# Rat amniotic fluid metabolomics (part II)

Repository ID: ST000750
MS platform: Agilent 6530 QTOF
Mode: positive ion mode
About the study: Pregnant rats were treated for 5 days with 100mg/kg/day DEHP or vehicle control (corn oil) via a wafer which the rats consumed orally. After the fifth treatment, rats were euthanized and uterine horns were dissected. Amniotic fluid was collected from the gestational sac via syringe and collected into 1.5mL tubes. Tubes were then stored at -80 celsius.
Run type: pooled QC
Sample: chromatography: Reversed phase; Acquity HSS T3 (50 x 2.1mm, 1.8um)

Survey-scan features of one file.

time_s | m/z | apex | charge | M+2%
1362 | 604.316 | 9.7e3 | - | -
1362 | 475.344 | 8.4e3 | - | -
1362 | 267.268 | 8.2e3 | - | -
1362 | 529.351 | 7.6e3 | - | -
1362 | 376.172 | 7.6e3 | - | -
1362 | 493.372 | 7.3e3 | - | -
1362 | 520.368 | 7.3e3 | - | -
1362 | 556.858 | 6.6e3 | - | -
1362 | 431.318 | 6.2e3 | - | -
1362 | 349.216 | 5.7e3 | - | -
1362 | 473.340 | 5.6e3 | - | -
1362 | 854.556 | 5.4e3 | 1 | -
1362 | 421.329 | 5.3e3 | - | -
1362 | 481.350 | 5.1e3 | - | -
1362 | 730.463 | 5.0e3 | 1 | -
1362 | 607.443 | 5.0e3 | - | -
1362 | 853.562 | 4.7e3 | - | -
1363 | 325.214 | 2.0e4 | - | -
1363 | 605.436 | 1.2e4 | 1 | -
1363 | 505.346 | 1.1e4 | - | -
1363 | 335.168 | 9.0e3 | - | -
1363 | 529.345 | 8.5e3 | - | -
1363 | 603.426 | 8.4e3 | - | -
1363 | 321.211 | 7.4e3 | - | -
1363 | 367.280 | 7.1e3 | - | -
1363 | 303.221 | 6.8e3 | - | -
1363 | 917.628 | 6.3e3 | 1 | -
1363 | 868.559 | 5.4e3 | - | -
1363 | 419.315 | 5.3e3 | - | -
1363 | 870.550 | 4.8e3 | - | -
1363 | 645.434 | 4.6e3 | - | -
1363 | 330.166 | 4.6e3 | - | -
1363 | 618.465 | 4.5e3 | - | -
1363 | 360.221 | 1.6e4 | - | -
1363 | 507.365 | 1.4e4 | - | -
1363 | 434.789 | 1.3e4 | - | -
1363 | 621.422 | 8.0e3 | - | -
1363 | 728.449 | 7.9e3 | - | -
1363 | 555.360 | 7.7e3 | - | -
1363 | 323.190 | 6.4e3 | - | -
1363 | 341.164 | 6.3e3 | - | -
1363 | 449.343 | 5.9e3 | - | -
1363 | 479.342 | 5.6e3 | - | -
1363 | 462.344 | 5.2e3 | - | -
1363 | 650.445 | 4.5e3 | - | -
1364 | 459.343 | 2.9e4 | - | -
1364 | 160.101 | 2.7e4 | 2 | -
1364 | 180.615 | 1.7e4 | 2 | -
1364 | 429.302 | 1.2e4 | - | -
1364 | 706.468 | 4.8e3 | - | -
1364 | 477.356 | 2.6e4 | 1 | -
1364 | 507.361 | 1.6e4 | - | -
1364 | 492.369 | 5.7e3 | - | -
1364 | 499.351 | 4.4e3 | - | -
1364 | 520.379 | 4.3e3 | - | -
1365 | 413.324 | 2.6e4 | 1 | -
1365 | 307.197 | 1.7e4 | - | -
1365 | 369.297 | 1.5e4 | 1 | -
1365 | 366.198 | 8.9e3 | - | -
1365 | 588.430 | 8.0e3 | - | -
1365 | 809.558 | 6.9e3 | 1 | -
1365 | 348.226 | 6.0e3 | - | -
1365 | 651.442 | 4.9e3 | 1 | -
1365 | 669.462 | 4.9e3 | - | -
1365 | 445.330 | 2.1e4 | 1 | -
1365 | 677.480 | 1.6e4 | - | -
1365 | 721.507 | 1.2e4 | - | -
1365 | 765.532 | 1.0e4 | 1 | 20
1366 | 242.212 | 1.9e4 | - | -
1366 | 250.178 | 1.9e4 | - | -
1366 | 221.175 | 1.7e4 | - | -
1366 | 266.173 | 1.1e4 | 1 | -
1366 | 222.182 | 6.7e3 | - | -
1366 | 212.641 | 5.4e3 | - | -
1366 | 213.640 | 4.7e3 | 2 | -
1367 | 369.212 | 2.8e4 | 1 | -
1367 | 331.264 | 2.3e4 | 1 | -
1367 | 99.970 | 1.7e4 | - | -
1367 | 252.643 | 1.6e4 | - | -
1367 | 140.995 | 1.4e4 | - | -
1367 | 167.013 | 1.3e4 | - | -
1367 | 423.346 | 1.2e4 | - | -
1367 | 387.186 | 9.5e3 | - | -
1367 | 273.667 | 9.3e3 | 2 | -
1367 | 185.109 | 8.9e3 | - | -
1367 | 101.965 | 6.8e3 | - | -
1367 | 253.152 | 5.6e3 | - | -
1367 | 664.459 | 5.1e3 | 1 | -
1367 | 129.979 | 4.6e3 | - | -
1367 | 424.341 | 4.6e3 | - | -
1367 | 145.955 | 1.8e4 | - | -
1367 | 186.981 | 1.8e4 | 1 | 16
1367 | 597.368 | 9.8e3 | - | -
1367 | 116.986 | 6.2e3 | - | -
1367 | 141.962 | 6.1e3 | - | -
1367 | 142.991 | 5.6e3 | - | -
1367 | 694.467 | 4.9e3 | - | -
1368 | 289.194 | 2.7e4 | 2 | -
1368 | 288.672 | 5.1e3 | - | -
1368 | 537.411 | 2.5e4 | - | -
1368 | 223.170 | 1.7e4 | 1 | -
1368 | 931.643 | 5.4e3 | 1 | -
1368 | 169.116 | 4.4e3 | - | -
1369 | 447.346 | 2.8e4 | 1 | -
1369 | 530.359 | 2.2e4 | - | -
1369 | 354.197 | 2.2e4 | - | -
1369 | 583.396 | 2.0e4 | - | -
1369 | 631.448 | 2.0e4 | 1 | -
1369 | 595.369 | 1.2e4 | - | -
1369 | 488.331 | 1.0e4 | - | -
1369 | 649.447 | 9.2e3 | - | -
1369 | 609.453 | 7.0e3 | - | -
1369 | 576.424 | 6.7e3 | - | -
1369 | 716.457 | 5.5e3 | - | -
1369 | 712.462 | 5.2e3 | 1 | -
1369 | 693.473 | 5.1e3 | - | -
1369 | 730.471 | 5.0e3 | - | -
1369 | 475.360 | 4.9e3 | - | -
1369 | 753.461 | 4.9e3 | - | -
1369 | 455.331 | 4.9e3 | - | -
1369 | 462.334 | 4.7e3 | - | -
1369 | 833.603 | 4.4e3 | - | -
1369 | 645.446 | 4.1e3 | - | -
1369 | 558.901 | 4.0e3 | - | -
1369 | 625.431 | 3.9e3 | - | -
1369 | 579.399 | 3.0e4 | 1 | -
1369 | 547.367 | 2.7e4 | 1 | -
1369 | 345.211 | 2.5e4 | 1 | -
1369 | 301.211 | 2.2e4 | 1 | -
1369 | 585.412 | 1.8e4 | - | -
1369 | 671.484 | 1.6e4 | 1 | 20
1369 | 341.202 | 1.6e4 | 1 | -
1369 | 601.443 | 1.5e4 | 1 | 45
1369 | 679.471 | 1.4e4 | 1 | -
1369 | 573.420 | 1.4e4 | 1 | -
1369 | 629.436 | 1.2e4 | 1 | -
1369 | 580.399 | 1.1e4 | - | -
1369 | 605.426 | 1.0e4 | 1 | -
1369 | 504.377 | 9.9e3 | - | -
1369 | 267.268 | 9.7e3 | - | -
1369 | 356.191 | 8.7e3 | - | -
1369 | 299.258 | 8.3e3 | - | -
1369 | 845.614 | 8.2e3 | - | -
1369 | 651.450 | 7.3e3 | 1 | -
1369 | 282.269 | 7.1e3 | - | -
1369 | 599.386 | 7.0e3 | - | -
1369 | 385.240 | 6.6e3 | - | -
1369 | 846.598 | 5.7e3 | 1 | -
1369 | 479.350 | 5.2e3 | 1 | -
1369 | 495.361 | 5.1e3 | - | -
1369 | 421.333 | 4.7e3 | - | -
1369 | 689.497 | 4.4e3 | - | -
1370 | 519.399 | 2.6e4 | 1 | -
1370 | 244.190 | 2.6e4 | 1 | -
1370 | 457.331 | 1.6e4 | 1 | -
1370 | 379.220 | 1.6e4 | - | -
1370 | 242.211 | 1.5e4 | - | -
1370 | 468.348 | 1.4e4 | - | -
1370 | 307.265 | 1.3e4 | 1 | -
1370 | 637.489 | 1.1e4 | - | -
1370 | 424.284 | 8.3e3 | - | -
1370 | 363.184 | 7.8e3 | - | -
1370 | 868.536 | 7.6e3 | - | -
1370 | 327.223 | 7.1e3 | - | -
1370 | 555.383 | 6.3e3 | - | -
1370 | 416.224 | 6.0e3 | - | -
1370 | 870.559 | 5.7e3 | - | -
1370 | 754.472 | 4.6e3 | - | -
1370 | 780.532 | 4.5e3 | - | -
1370 | 662.452 | 4.2e3 | - | -
1370 | 340.213 | 4.2e3 | - | -
1370 | 869.553 | 4.1e3 | - | -
1370 | 757.541 | 4.0e3 | - | -
1370 | 299.186 | 4.0e3 | - | -
1370 | 892.538 | 3.9e3 | - | -
1370 | 635.481 | 2.9e4 | 1 | -
1370 | 700.453 | 2.4e4 | 1 | 18
1370 | 266.173 | 2.3e4 | 1 | -
1370 | 362.303 | 2.2e4 | - | -
1370 | 284.295 | 2.0e4 | 1 | -
1370 | 222.181 | 1.9e4 | - | -
1370 | 220.167 | 1.4e4 | - | -
1370 | 483.326 | 1.4e4 | - | -
1370 | 306.276 | 1.3e4 | - | -
1370 | 294.170 | 9.0e3 | - | -
1370 | 451.373 | 7.0e3 | - | -
1370 | 399.220 | 6.2e3 | - | -
1370 | 402.793 | 6.2e3 | - | -
1370 | 556.386 | 6.2e3 | - | -
1370 | 355.207 | 5.4e3 | - | -
1370 | 226.182 | 4.7e3 | - | -
1370 | 297.210 | 4.7e3 | - | -
1371 | 860.545 | 2.2e4 | - | -
1371 | 398.221 | 9.9e3 | - | -
1371 | 274.674 | 9.3e3 | 2 | -
1371 | 718.468 | 7.1e3 | - | -
1371 | 710.442 | 6.2e3 | - | -
1371 | 606.422 | 4.1e3 | - | -
1371 | 168.614 | 1.7e4 | - | -
1371 | 953.673 | 5.4e3 | 1 | 59
